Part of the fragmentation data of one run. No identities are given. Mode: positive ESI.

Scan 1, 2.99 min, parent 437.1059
#m/z	intensidad
108.0437	11
124.0867	17
156.0100	18
204.0417	31
279.0894	61
335.0467	37
353.0601	34
371.0683	100
372.0701	12
373.0652	9

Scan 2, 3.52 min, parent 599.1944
#m/z	intensidad
537.1954	13
538.1994	4
599.1942	100

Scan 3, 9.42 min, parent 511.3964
#m/z	intensidad
509.3424	12
511.3966	100

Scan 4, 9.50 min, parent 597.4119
#m/z	intensidad
597.4103	100
597.5648	18

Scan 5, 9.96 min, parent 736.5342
#m/z	intensidad
482.3071	1
736.5339	100

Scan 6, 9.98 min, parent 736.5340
#m/z	intensidad
482.3047	1
736.5344	100

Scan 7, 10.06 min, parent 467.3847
#m/z	intensidad
464.4187	4
465.3685	21
467.3850	100

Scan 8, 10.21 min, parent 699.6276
#m/z	intensidad
262.2533	14
263.2559	8
280.2615	6
361.3065	100
362.3116	28
516.4688	5
518.5037	6

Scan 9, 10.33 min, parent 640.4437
#m/z	intensidad
283.2597	4
640.4442	100

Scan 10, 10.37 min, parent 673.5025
#m/z	intensidad
229.1769	5
335.2238	15
336.2229	5
339.2892	4
391.2422	7
673.5021	100

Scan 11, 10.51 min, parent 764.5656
#m/z	intensidad
764.5639	100

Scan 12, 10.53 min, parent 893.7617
#m/z	intensidad
165.0902	14
429.3727	100
430.3763	31
431.3799	4

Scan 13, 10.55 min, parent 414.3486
#m/z	intensidad
150.0666	14
151.0748	100
152.0787	13
163.0724	5
177.0891	12
189.0912	19
191.1048	22
203.1069	16
218.1300	7
414.3454	6

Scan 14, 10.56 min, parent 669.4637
#m/z	intensidad
284.8145	8
469.3669	4
669.4664	100

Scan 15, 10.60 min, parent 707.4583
#m/z	intensidad
124.0877	6
165.0901	47
166.0930	8
204.0402	10
279.0904	100
280.0918	15
428.3662	26
429.3644	9
520.4166	5
707.4559	90

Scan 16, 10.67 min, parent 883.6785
#m/z	intensidad
187.0362	46
188.0374	4
453.3336	100
454.3369	30
455.3393	6

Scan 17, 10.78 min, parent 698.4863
#m/z	intensidad
190.9007	4
599.5068	4
698.4841	100

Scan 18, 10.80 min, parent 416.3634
#m/z	intensidad
123.0806	4
150.0665	10
151.0742	100
152.0781	13
177.0900	13
191.1059	19
205.1219	6
416.3648	15

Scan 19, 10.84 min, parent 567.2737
#m/z	intensidad
165.0917	3
172.0506	4
282.2786	19
299.3074	5
310.3099	20
327.3358	4
438.3477	100
439.3501	39
440.3526	5
564.6017	4

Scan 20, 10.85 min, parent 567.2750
#m/z	intensidad
172.0477	6
282.2763	14
299.3056	5
309.3241	4
310.3095	12
311.3113	6
327.3315	4
438.3468	100
439.3494	31
564.6092	4

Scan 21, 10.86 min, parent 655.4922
#m/z	intensidad
243.8968	2
317.2066	22
318.2124	3
339.2911	4
373.2346	8
655.4926	100

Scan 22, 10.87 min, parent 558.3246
#m/z	intensidad
151.0740	100
152.0790	11
177.0898	18
191.1056	21
205.1211	13
264.9793	11
279.0168	9
292.0255	20
293.0248	17
415.3568	12

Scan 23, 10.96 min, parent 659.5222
#m/z	intensidad
318.2097	3
319.2269	6
321.2424	3
339.2915	3
377.2628	4
656.4972	13
657.4562	15
657.5097	33
659.5223	100

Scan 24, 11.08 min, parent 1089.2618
#m/z	intensidad
283.2646	3
309.2796	29
310.2817	10
339.3250	11
340.3288	5
349.1757	3
967.6559	4
1087.2699	4
1087.7145	4
1089.2615	100

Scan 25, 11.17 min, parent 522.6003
#m/z	intensidad
381.3346	3
481.2805	3
522.5982	100

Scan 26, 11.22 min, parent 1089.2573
#m/z	intensidad
309.2790	44
310.2781	10
311.2977	5
339.3306	10
365.3423	5
1086.7362	4
1089.2588	100

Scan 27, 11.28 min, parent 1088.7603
#m/z	intensidad
309.2792	35
310.2814	7
311.2951	6
339.3263	16
340.3323	5
1085.2369	3
1085.7509	3
1086.2791	3
1086.7161	4
1088.7540	100

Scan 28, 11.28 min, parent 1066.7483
#m/z	intensidad
133.0824	3
283.2589	3
309.2792	44
310.2832	12
339.3257	17
1063.2429	4
1063.7650	5
1064.7506	5
1065.0085	4
1066.7429	100

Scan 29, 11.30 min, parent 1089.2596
#m/z	intensidad
309.2774	31
310.2836	8
311.2973	3
339.3285	9
340.3272	3
1086.7443	2
1087.2942	2
1087.3843	2
1087.7356	2
1089.2603	100

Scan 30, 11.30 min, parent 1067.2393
#m/z	intensidad
309.2789	30
310.2816	7
311.2912	3
337.3080	3
339.3274	11
365.3383	3
1064.2720	3
1064.7361	5
1065.2455	3
1067.2428	100

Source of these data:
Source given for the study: food metagenome
Instrument: maXis
Study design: Food and beverage samples from Italy, including plants, insects, dairy and processed foods, were profiled by untargeted LC-MS/MS after ethanol-water extraction. The design is a survey of many food types, with no treatment groups.
Sample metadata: method: C18 reverse phase, positive ESI, maXis Impact HD; food source: plant; material: peanut; extract: ethanol-water (19:1)
Data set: GFOP - Food - Italy - Italy plate2
Keywords: food, Italy
Accession: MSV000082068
